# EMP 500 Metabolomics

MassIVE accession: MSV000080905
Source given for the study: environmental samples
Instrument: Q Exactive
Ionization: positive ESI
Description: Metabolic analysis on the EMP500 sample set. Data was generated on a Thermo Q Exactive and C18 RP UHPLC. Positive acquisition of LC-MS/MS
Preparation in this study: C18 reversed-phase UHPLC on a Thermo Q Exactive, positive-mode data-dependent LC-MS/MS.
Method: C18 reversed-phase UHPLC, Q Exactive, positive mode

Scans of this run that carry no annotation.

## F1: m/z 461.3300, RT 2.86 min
59.050; 100
71.050; 47
81.070; 55
89.060; 46
93.070; 58
95.086; 62
99.044; 77
107.085; 68
109.065; 45
109.101; 50
119.086; 47
121.101; 47
123.044; 45
123.080; 56
125.096; 90
133.101; 42
135.080; 45
143.107; 46
145.101; 51
147.117; 47
163.112; 44
425.306; 59
